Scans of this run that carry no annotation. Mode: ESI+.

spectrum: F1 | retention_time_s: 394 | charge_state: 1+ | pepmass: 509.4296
Peak m/z  intensity
-------------------
122.9865  40
154.0400  315
356.1991  999
478.2524  291
491.1584  49

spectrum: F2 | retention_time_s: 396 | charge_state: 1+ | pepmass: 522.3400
Peak m/z  intensity
-------------------
104.1066  37
184.0730  999
185.0766  383
186.0773  282
458.4067  37
468.3902  23
486.4001  25
504.3345  39
522.3477  28

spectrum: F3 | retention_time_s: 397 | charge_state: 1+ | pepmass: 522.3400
Peak m/z  intensity
-------------------
124.9122  24
184.0387  999
185.0457  432
186.0431  281
457.3641  35
458.3757  27
467.3467  33
468.4845  23
485.3766  55
486.4211  54
502.3436  36
503.4113  164
504.3358  982

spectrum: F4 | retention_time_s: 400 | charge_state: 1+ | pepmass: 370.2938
Peak m/z  intensity
-------------------
81.0671   101
95.0963   68
98.0781   89
123.0679  999
154.1675  376
199.1453  197
203.1514  34
217.1342  60
339.3083  86
341.3684  27
352.3027  61
370.2918  889

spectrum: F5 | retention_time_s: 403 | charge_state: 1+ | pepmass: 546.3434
Peak m/z  intensity
-------------------
104.1067  392
105.1100  140
124.9996  34
167.9795  28
184.0731  999
185.0767  349
186.0774  245
485.2023  34
528.3335  67
546.3464  148

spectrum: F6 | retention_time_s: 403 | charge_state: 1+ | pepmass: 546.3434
Peak m/z  intensity
-------------------
184.0356  305
185.0429  119
186.0784  57
485.2945  22
526.3016  38
527.3191  411
528.3160  999
529.3403  207

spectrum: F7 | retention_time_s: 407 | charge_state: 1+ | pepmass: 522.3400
Peak m/z  intensity
-------------------
183.9953  328
184.9938  152
185.9943  80
486.3726  23
502.2671  44
503.3026  298
504.2750  999

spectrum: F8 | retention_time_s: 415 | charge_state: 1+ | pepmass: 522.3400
Peak m/z  intensity
-------------------
184.0413  210
185.0497  100
186.0567  64
461.2188  132
502.3401  33
503.6140  80
504.3384  999

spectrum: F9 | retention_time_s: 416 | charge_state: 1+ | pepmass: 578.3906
Peak m/z  intensity
-------------------
147.0058  165
165.0403  225
279.2025  160
349.3419  66
355.1758  65
403.4235  68
520.2930  999
541.3808  168
542.3990  91
545.4041  84
546.4411  86
559.3942  778
560.4819  685
578.3824  283

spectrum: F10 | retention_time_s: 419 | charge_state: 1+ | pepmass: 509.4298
Peak m/z  intensity
-------------------
123.0528  18
146.9136  96
154.0780  185
184.0061  103
185.0129  20
356.2971  602
363.3858  51
385.2619  283
478.3727  182
490.3452  100
491.3132  275
509.4298  999

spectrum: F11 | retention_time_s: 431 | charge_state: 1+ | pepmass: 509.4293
Peak m/z  intensity
-------------------
123.0508  21
146.9108  95
154.0421  253
184.0172  95
185.0330  26
356.3082  999
357.2576  24
363.3082  56
385.2480  235
386.2849  36
465.2302  45
478.3666  289
490.4022  56
491.3284  332

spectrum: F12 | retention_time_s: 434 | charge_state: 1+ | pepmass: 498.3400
Peak m/z  intensity
-------------------
104.1067  63
105.1098  20
184.0730  999
185.0766  407
186.0773  301
200.1644  24
480.3347  37
498.3353  32

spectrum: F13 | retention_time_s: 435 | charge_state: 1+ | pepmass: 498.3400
Peak m/z  intensity
-------------------
124.9314  21
184.0150  999
185.0214  467
186.0312  299
478.3091  58
479.3191  188
480.3234  995

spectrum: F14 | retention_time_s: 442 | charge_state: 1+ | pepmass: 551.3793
Peak m/z  intensity
-------------------
146.9816  922
346.3329  559
368.3149  54
492.3073  999
551.3814  217

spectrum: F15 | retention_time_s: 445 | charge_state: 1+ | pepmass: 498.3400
Peak m/z  intensity
-------------------
104.1066  396
105.1099  122
184.0730  999
185.0766  376
186.0773  213
315.2794  22
479.3320  27
480.3344  70
498.3449  121

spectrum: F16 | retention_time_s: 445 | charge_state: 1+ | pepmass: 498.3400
Peak m/z  intensity
-------------------
104.0545  93
105.0622  33
184.0226  347
185.0274  111
479.2920  999
480.2600  256

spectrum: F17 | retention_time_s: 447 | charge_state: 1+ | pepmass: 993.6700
Peak m/z  intensity
-------------------
104.1067  613
105.1099  116
124.9996  24
184.0731  999
185.0766  202
186.0775  64
258.1093  24
478.3286  81
479.3324  114
480.3347  73
496.3391  426
497.3423  647
498.3451  418

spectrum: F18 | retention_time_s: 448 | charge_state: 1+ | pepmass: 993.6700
Peak m/z  intensity
-------------------
478.3093  131
479.3245  183
480.3387  95
496.3369  730
497.3237  999
498.2972  638
510.3325  46
511.3520  70
512.3333  45
599.4134  153
600.4207  327
601.3915  258

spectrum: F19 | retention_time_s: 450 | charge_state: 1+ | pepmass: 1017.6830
Peak m/z  intensity
-------------------
104.1067  162
124.9996  24
184.0730  999
478.3281  48
496.3387  269
522.3542  75

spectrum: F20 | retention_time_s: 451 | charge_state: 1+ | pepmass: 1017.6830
Peak m/z  intensity
-------------------
478.2488  171
496.2646  999
504.2797  140
510.2545  90
520.3456  25
521.6513  100
522.3005  952
536.2661  64
625.3931  345
679.3203  41

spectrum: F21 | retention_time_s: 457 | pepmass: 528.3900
Peak m/z  intensity
-------------------
94.0988   44
104.1065  424
184.0730  999
451.3022  43
482.9859  54

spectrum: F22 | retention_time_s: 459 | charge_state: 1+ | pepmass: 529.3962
Peak m/z  intensity
-------------------
184.0431  438
185.0693  70
511.4180  484
512.3836  999

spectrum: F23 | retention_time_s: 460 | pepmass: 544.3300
Peak m/z  intensity
-------------------
104.1067  427
146.9817  38
339.2891  21
485.2630  999
544.3367  195

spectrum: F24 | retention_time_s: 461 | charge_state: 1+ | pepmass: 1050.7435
Peak m/z  intensity
-------------------
104.1067  569
124.9997  23
184.0731  999
258.1097  32
504.3445  98
511.3887  101
522.3548  598
529.3990  623

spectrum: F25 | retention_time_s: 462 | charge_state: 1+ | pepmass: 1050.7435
Peak m/z  intensity
-------------------
504.3284  168
511.3422  156
522.3048  979
523.3169  21
528.5179  39
529.3414  999
536.3141  70
543.4501  74
625.3615  296
632.4296  275

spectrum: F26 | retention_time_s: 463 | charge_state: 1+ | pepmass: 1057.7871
Peak m/z  intensity
-------------------
104.1066  562
124.9995  23
184.0730  957
258.1096  27
346.3330  26
511.3881  174
528.3947  22
529.3987  999

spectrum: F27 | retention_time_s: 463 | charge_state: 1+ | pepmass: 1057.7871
Peak m/z  intensity
-------------------
511.2493  193
528.3885  32
529.3002  999
530.3260  23
543.3785  69
632.3878  312

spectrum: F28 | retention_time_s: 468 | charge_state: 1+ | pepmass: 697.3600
Peak m/z  intensity
-------------------
183.9995  29
411.2152  21
417.2785  65
557.3688  38
572.4285  44
637.2624  999
638.3013  152
639.3311  85
641.3245  30
659.2446  72
678.6277  51
679.4733  56
688.3595  54

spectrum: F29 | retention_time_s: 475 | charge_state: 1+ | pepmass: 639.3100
Peak m/z  intensity
-------------------
337.0244  26
338.0267  26
393.0866  43
394.0895  73
395.0917  63
471.1221  21
525.1735  22
526.1835  134
527.1859  285
582.2463  210
583.2485  999
639.3117  164

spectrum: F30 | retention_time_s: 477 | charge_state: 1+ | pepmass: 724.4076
Peak m/z  intensity
-------------------
325.1990  130
453.1784  89
637.2496  999
637.8547  94
642.2646  136
648.4514  108
664.2576  92
665.3252  165
667.3512  78
688.3604  237
691.3791  84
692.4373  127
706.4481  147
707.4555  128

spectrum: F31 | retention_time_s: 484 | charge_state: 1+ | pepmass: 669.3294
Peak m/z  intensity
-------------------
181.0261  159
189.0312  25
227.0468  26
245.0939  73
283.1093  113
313.1200  274
339.1718  31
353.1872  26
369.1826  968
383.1981  33
501.1445  38
557.2061  537
613.2690  999
669.3318  494

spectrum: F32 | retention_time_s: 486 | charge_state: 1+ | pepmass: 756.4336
Peak m/z  intensity
-------------------
181.0255  28
283.1089  32
313.1195  89
369.1821  430
557.2050  263
613.2681  921
669.3307  999

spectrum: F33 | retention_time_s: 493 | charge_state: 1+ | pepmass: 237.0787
Peak m/z  intensity
-------------------
104.1031  901
105.0986  124
121.9472  128
125.1070  77
135.1304  72
149.1004  99
151.1691  77
159.0010  69
177.1251  80
179.9824  169
189.1349  97
201.2238  62
218.2387  94
219.1790  999

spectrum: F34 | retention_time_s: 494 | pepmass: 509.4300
Peak m/z  intensity
-------------------
154.1398  106
183.9711  180
356.2209  374
357.2964  57
448.4332  59
466.2694  42
478.3882  91
479.4066  23
491.5078  49
492.2978  999

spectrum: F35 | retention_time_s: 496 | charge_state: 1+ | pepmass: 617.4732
Peak m/z  intensity
-------------------
335.2376  8
337.2400  268
338.2363  14
339.2357  200
532.2783  29
559.3320  6
598.6226  8
599.4355  25
600.4955  7
617.4674  999

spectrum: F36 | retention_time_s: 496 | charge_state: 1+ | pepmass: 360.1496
Peak m/z  intensity
-------------------
103.8621  518
108.0978  617
123.9874  465
131.8959  648
136.1134  999
185.9879  572
213.2460  536
213.8477  722
220.9144  634
279.1335  579

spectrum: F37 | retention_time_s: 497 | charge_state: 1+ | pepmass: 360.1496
Peak m/z  intensity
-------------------
110.9792  128
119.0373  172
175.1045  142
225.2649  99
234.1105  127
247.0513  157
262.2942  103
270.1523  152
286.3466  150
303.1878  130
316.9440  156
342.2592  559
343.2786  999
355.0114  105

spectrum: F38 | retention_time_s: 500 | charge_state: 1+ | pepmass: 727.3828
Peak m/z  intensity
-------------------
548.1193  83
584.6870  83
602.3500  178
629.4440  248
642.2295  213
645.1255  118
667.0928  278
669.2400  999
670.0936  122
683.4261  124
689.2126  108
691.3144  226
709.4528  206
710.4836  156

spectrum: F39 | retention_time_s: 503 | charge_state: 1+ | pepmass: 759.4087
Peak m/z  intensity
-------------------
164.9203  99
184.0726  72
189.0299  36
241.0622  103
245.0933  169
301.1559  25
371.1984  43
401.2080  999
639.4607  45
677.4033  46
701.3555  164

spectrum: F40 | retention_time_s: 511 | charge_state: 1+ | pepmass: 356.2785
Peak m/z  intensity
-------------------
95.0541   66
123.0104  781
140.1360  999
154.1896  113
199.1801  112
217.1839  117
268.0179  160
295.3365  104
296.3075  632
297.3599  196
314.2254  135
325.3845  139
338.3203  104
341.1021  62

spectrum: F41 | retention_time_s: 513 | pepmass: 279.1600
Peak m/z  intensity
-------------------
81.1111   54
95.1253   77
109.0474  79
123.0131  68
137.1107  66
148.9404  295
151.1483  64
177.1176  43
195.1372  61
204.9975  999
209.1752  82
223.2362  62
243.2176  180
261.1876  237

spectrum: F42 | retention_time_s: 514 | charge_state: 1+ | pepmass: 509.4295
Peak m/z  intensity
-------------------
104.1092  24
122.9955  29
154.0544  259
356.1871  999
357.1402  25
448.2310  26
478.3344  272
491.3023  57

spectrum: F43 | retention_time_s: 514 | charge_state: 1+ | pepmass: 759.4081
Peak m/z  intensity
-------------------
133.0859  104
164.9201  342
184.0732  812
185.0760  86
241.0624  82
245.0935  198
283.2625  543
284.2654  201
309.3681  66
361.2361  90
401.2081  999
639.4603  213
677.3979  190
701.3569  156

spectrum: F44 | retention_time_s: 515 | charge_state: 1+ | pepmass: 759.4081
Peak m/z  intensity
-------------------
184.0522  32
283.1530  29
355.0660  21
639.5387  109
641.6108  26
661.4753  37
677.3989  57
678.2897  24
699.3232  30
701.2668  999
702.2939  24
723.2815  21
741.3448  68
742.4641  53

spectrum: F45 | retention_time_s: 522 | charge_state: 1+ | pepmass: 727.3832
Peak m/z  intensity
-------------------
471.1125  173
546.6652  388
573.3624  239
629.3622  508
639.4156  409
640.5654  192
642.4775  200
645.4798  322
667.4808  595
668.4588  648
669.3471  999
683.8171  258
691.3414  207
709.5592  362

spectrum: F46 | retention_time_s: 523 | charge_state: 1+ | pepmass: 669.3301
Peak m/z  intensity
-------------------
181.0260  165
189.0311  27
227.0468  29
245.0938  77
283.1093  123
313.1199  297
339.1717  31
353.1876  27
369.1826  999
383.1980  37
501.1440  41
557.2059  546
613.2689  959
669.3311  445

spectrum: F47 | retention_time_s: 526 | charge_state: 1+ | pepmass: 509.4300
Peak m/z  intensity
-------------------
123.0137  32
154.0617  294
356.2674  999
357.4389  28
448.2293  36
449.3172  27
466.4048  22
477.3459  25
478.4409  281
491.4391  77
492.3826  29

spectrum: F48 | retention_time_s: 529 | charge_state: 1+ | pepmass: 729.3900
Peak m/z  intensity
-------------------
425.2386  109
447.2861  92
639.4348  75
644.3986  257
647.4374  65
669.3516  186
670.4072  599
671.3291  999
685.4860  63
687.3444  75
693.2651  118
710.6635  69
711.4169  148
712.6038  139

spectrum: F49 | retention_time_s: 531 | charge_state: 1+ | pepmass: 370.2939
Peak m/z  intensity
-------------------
78.9955   52
81.0998   116
95.0968   39
98.0658   98
121.0300  55
123.0458  999
154.0606  437
199.0700  332
217.1292  161
243.0658  60
257.1273  38
260.2430  36
311.3340  54
339.1904  144

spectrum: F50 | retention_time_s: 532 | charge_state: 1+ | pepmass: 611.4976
Peak m/z  intensity
-------------------
355.1140  378
356.1812  469
473.3242  216
526.3260  670
551.2415  527
552.1810  272
553.2977  999
555.2632  217
558.4251  261
567.3928  240
579.4735  471
592.3816  407
593.4623  913
594.3440  555

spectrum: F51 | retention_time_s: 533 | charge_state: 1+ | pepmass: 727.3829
Peak m/z  intensity
-------------------
244.1828  160
327.2628  574
524.2811  157
546.1978  121
631.1846  128
639.7496  149
642.3188  133
657.0649  198
667.0999  147
668.5032  999
669.3774  892
683.2587  166
709.4023  316
710.2870  341

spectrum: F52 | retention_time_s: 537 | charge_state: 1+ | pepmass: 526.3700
Peak m/z  intensity
-------------------
104.1066  442
105.1099  144
184.0730  999
185.0766  372
186.0773  267
508.3661  119
526.3762  334

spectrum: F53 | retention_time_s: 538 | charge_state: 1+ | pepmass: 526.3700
Peak m/z  intensity
-------------------
184.0230  379
185.0289  164
186.0552  84
506.3423  42
507.3510  472
508.3423  999

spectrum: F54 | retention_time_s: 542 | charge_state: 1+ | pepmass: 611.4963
Peak m/z  intensity
-------------------
356.1908  142
417.8596  331
418.4866  999
473.3430  240
552.6279  203
554.4453  221
555.4329  187
557.8508  224
558.4816  532
565.4761  154
579.4835  455
593.5239  268
594.5971  501
595.2031  214

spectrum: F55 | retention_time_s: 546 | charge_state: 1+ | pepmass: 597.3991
Peak m/z  intensity
-------------------
203.0815  25
219.1053  999
524.1669  34
565.3599  36
579.3063  66
580.2307  101

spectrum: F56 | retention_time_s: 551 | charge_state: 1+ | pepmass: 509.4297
Peak m/z  intensity
-------------------
123.0771  41
154.1877  287
356.3360  999
357.3702  26
368.3878  26
448.3244  27
449.3943  30
478.3603  388
479.5262  26
491.1340  61

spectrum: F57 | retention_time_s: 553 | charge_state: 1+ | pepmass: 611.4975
Peak m/z  intensity
-------------------
151.0751  194
152.0786  70
167.9796  85
179.8428  21
311.0966  23
329.1068  20
358.3118  22
418.3698  28
465.2349  479
523.9539  23
526.2869  999

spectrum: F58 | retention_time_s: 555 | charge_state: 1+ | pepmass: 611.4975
Peak m/z  intensity
-------------------
355.2111  42
417.3560  77
418.4414  419
473.3660  30
506.8355  33
526.2588  999
527.2983  99
551.3539  86
553.3363  68
558.3961  340
576.2629  62
579.2831  34
593.2888  120
594.4697  103

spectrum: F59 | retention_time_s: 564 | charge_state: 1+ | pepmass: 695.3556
Peak m/z  intensity
-------------------
184.0666  136
387.2358  107
423.2388  63
547.2964  46
575.3066  73
597.2957  82
610.1514  98
613.0992  142
634.3467  64
635.2692  120
636.2933  88
637.4030  999
657.2097  111
677.5836  273

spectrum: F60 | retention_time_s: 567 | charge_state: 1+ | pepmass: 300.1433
Peak m/z  intensity
-------------------
111.0269  122
118.0036  149
150.1487  185
154.0605  73
179.2238  76
183.0437  167
200.9209  66
215.0684  85
226.1124  275
240.2192  152
242.2886  93
282.1945  999
283.1919  542
284.1621  92

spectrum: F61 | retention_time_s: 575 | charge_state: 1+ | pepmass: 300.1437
Peak m/z  intensity
-------------------
138.9525  58
163.1199  88
171.0856  227
215.1517  103
241.9262  125
243.0570  248
244.2734  85
257.9144  137
282.2170  480
283.2234  999

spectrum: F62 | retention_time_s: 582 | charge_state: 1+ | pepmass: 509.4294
Peak m/z  intensity
-------------------
123.0245  30
154.0286  307
180.9597  28
240.0587  27
356.2441  999
357.2964  26
449.3462  44
478.3474  289
491.3748  83

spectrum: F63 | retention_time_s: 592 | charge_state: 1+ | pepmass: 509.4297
Peak m/z  intensity
-------------------
123.0974  26
154.0421  292
356.2034  999
357.2703  40
449.2227  52
451.1765  20
473.2239  23
478.2964  295
491.3400  79

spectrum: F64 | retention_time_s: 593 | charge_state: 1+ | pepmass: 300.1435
Peak m/z  intensity
-------------------
128.9840  127
138.0546  142
153.9542  171
166.1736  92
176.1203  83
198.1183  104
200.0435  280
232.2792  137
240.0429  218
241.8623  674
244.1205  183
244.9904  90
282.1022  999
283.1844  987

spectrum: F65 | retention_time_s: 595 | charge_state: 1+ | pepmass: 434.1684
Peak m/z  intensity
-------------------
237.0732  348
385.0901  999
416.9427  227

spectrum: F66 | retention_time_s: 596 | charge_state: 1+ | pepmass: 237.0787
Peak m/z  intensity
-------------------
104.0691  999
105.0549  194
122.0270  110
140.1110  66
161.1576  63
167.0979  66
171.2058  175
172.0591  63
177.0556  177
179.0689  150
205.1527  213
209.1567  79
218.2279  65
219.1286  431

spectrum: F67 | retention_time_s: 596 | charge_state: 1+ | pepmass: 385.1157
Peak m/z  intensity
-------------------
147.0654  35
149.0447  83
163.0603  999
181.0709  124
237.0793  50
281.0509  273
297.0457  43
299.0612  119
385.1172  34

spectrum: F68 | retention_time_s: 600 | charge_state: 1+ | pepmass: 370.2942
Peak m/z  intensity
-------------------
95.0458   30
98.1055   111
121.1137  35
123.0473  999
135.1323  36
147.1539  36
154.0918  503
199.1098  204
217.1416  125
243.2036  33
287.2273  31
311.2732  136
339.2386  70
352.3636  26

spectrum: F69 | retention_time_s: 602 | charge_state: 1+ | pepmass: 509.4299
Peak m/z  intensity
-------------------
123.0616  21
154.0754  270
356.3049  999
357.3389  58
449.3140  67
478.4182  252
479.5123  34
491.2825  74

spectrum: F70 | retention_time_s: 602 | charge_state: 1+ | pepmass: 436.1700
Peak m/z  intensity
-------------------
163.0607  96
165.0565  65
202.1603  39
237.0790  758
238.0788  298
239.0755  999
274.0771  38
364.9455  38
406.4350  41

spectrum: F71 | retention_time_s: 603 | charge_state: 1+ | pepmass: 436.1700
Peak m/z  intensity
-------------------
237.0658  143
238.1578  52
239.1049  236
351.0245  28
379.1649  20
387.0712  999
399.3586  21
417.3412  72
418.3666  171
419.1273  245

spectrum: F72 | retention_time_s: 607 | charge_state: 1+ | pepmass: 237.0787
Peak m/z  intensity
-------------------
103.9713  797
105.0342  294
122.0539  178
123.0822  164
163.2061  134
176.9872  164
180.1851  549
191.0736  141
195.1816  338
201.0710  280
205.2065  220
218.1111  260
219.2178  999
225.0986  150

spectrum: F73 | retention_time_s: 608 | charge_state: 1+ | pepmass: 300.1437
Peak m/z  intensity
-------------------
83.9545   140
112.0178  118
122.8518  49
198.8374  58
200.1974  59
214.1748  53
240.2746  178
240.9693  428
251.2233  215
265.1422  136
268.3248  82
273.8588  124
282.3022  581
283.2777  999

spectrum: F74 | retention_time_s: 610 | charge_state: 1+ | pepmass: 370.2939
Peak m/z  intensity
-------------------
81.1161   59
98.1276   112
123.0294  999
135.1057  26
147.1008  33
154.1369  421
199.0919  258
203.1922  50
217.1293  114
257.2139  25
287.0716  33
310.3121  32
311.1496  125
339.3959  70

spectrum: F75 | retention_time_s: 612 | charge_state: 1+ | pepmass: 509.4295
Peak m/z  intensity
-------------------
123.1429  42
154.0521  284
356.2079  999
357.2885  49
448.8459  26
451.2224  21
478.3250  246
479.3413  23
491.3802  88

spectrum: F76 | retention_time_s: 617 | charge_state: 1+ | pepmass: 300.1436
Peak m/z  intensity
-------------------
80.9507   294
106.0376  75
187.1651  105
195.2489  95
214.9199  84
225.2489  64
240.2699  206
241.9763  61
244.2436  95
258.1781  262
264.2219  122
283.3292  999

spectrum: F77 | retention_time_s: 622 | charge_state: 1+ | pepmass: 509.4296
Peak m/z  intensity
-------------------
123.0185  26
154.0333  271
356.1876  999
357.2222  38
477.2844  27
478.2867  265
491.3219  56

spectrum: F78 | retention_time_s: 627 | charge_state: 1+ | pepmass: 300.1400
Peak m/z  intensity
-------------------
92.9482   110
182.2132  120
189.2197  232
199.1141  231
200.0576  110
221.1398  93
226.2588  92
240.1832  106
241.1837  136
242.1021  86
258.2030  138
259.9714  90
265.2480  189
283.2016  999

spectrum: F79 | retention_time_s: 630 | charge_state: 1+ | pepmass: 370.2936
Peak m/z  intensity
-------------------
79.0579   27
81.1108   96
95.1032   34
98.1178   53
121.0035  36
123.0342  999
154.0710  353
199.0325  220
203.1964  25
217.1040  127
243.2752  28
259.2625  50
285.2406  24
339.2632  62

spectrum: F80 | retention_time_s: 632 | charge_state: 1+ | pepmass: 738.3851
Peak m/z  intensity
-------------------
229.1429  37
418.6743  22
454.3753  20
455.3181  22
548.2823  999
678.3385  39
679.4432  30
680.4686  35
702.1580  22
720.7347  34
721.4238  89
738.3959  849

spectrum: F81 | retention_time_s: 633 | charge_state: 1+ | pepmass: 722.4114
Peak m/z  intensity
-------------------
213.0758  43
532.2437  999
533.2654  193
705.5751  32
722.4180  759

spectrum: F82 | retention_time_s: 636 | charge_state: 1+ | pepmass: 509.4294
Peak m/z  intensity
-------------------
123.0561  27
154.1511  273
356.2326  999
357.2890  59
449.1547  22
477.4061  34
478.3345  270
479.3676  34
491.4246  67

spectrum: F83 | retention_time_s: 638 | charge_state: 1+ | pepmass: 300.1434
Peak m/z  intensity
-------------------
93.0941   165
122.9447  116
142.9249  108
177.9982  250
181.9637  110
199.0876  255
208.0714  103
240.2669  293
241.2466  148
254.1825  146
258.1970  278
267.1670  117
282.2959  367
283.1375  999

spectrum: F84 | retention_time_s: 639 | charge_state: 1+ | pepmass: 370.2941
Peak m/z  intensity
-------------------
81.1168   73
123.0172  999
135.0640  37
154.0628  420
199.0617  214
217.1446  85
243.1662  28
285.3273  32
310.2909  30
311.3265  205
338.2708  36
339.2222  92
352.2433  28
370.2900  914

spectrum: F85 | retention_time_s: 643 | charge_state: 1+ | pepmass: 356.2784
Peak m/z  intensity
-------------------
81.1165   52
98.1253   40
123.0682  999
139.9959  846
154.1638  346
185.2100  57
198.9741  199
217.1139  64
268.0819  101
296.2196  70
300.2566  65
325.3533  41
338.2392  139
339.2155  170

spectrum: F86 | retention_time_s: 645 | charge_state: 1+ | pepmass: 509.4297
Peak m/z  intensity
-------------------
154.0558  295
356.2612  999
357.1964  38
449.3646  24
477.4742  42
478.3499  271
491.4510  73

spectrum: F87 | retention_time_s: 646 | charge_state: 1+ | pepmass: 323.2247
Peak m/z  intensity
-------------------
132.9975  264
183.2009  308
186.7910  168
193.0532  108
221.1154  155
224.1169  148
239.2688  142
240.2745  214
264.9435  122
281.0123  999
286.7450  147
299.0770  112
305.2364  858
306.2289  312

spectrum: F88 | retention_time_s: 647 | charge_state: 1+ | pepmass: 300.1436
Peak m/z  intensity
-------------------
99.1014   354
123.0118  143
128.0223  243
142.1775  143
180.1136  116
188.0185  203
199.1291  336
214.0578  518
221.9958  220
240.2245  249
242.2197  231
254.1382  377
282.1593  999
283.1945  976

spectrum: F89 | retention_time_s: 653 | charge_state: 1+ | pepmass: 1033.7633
Peak m/z  intensity
-------------------
839.4014  66
915.4062  67
917.6080  115
948.5223  65
949.5632  61
951.5446  213
973.5281  116
975.6564  322
997.6835  999
998.7393  130
1000.8205 68
1004.6728 70
1007.4794 69
1015.6940 83

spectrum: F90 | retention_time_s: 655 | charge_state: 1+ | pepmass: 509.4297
Peak m/z  intensity
-------------------
123.0694  24
154.0372  295
356.1879  999
357.1931  33
449.2285  36
478.3817  271
491.3757  48

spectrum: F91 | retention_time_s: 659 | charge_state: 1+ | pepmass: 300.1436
Peak m/z  intensity
-------------------
56.9411   70
106.1382  62
213.9980  55
240.2383  54
240.9746  205
241.7436  71
243.1223  140
254.7859  65
259.1283  67
264.2357  245
272.3133  108
273.1327  73
282.3335  650
283.2301  999

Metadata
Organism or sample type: Homo sapiens
Instrument: LTQ Velos ETD
Material: blood plasma
Method: LC-MS/MS lipidomics, positive mode
Clinical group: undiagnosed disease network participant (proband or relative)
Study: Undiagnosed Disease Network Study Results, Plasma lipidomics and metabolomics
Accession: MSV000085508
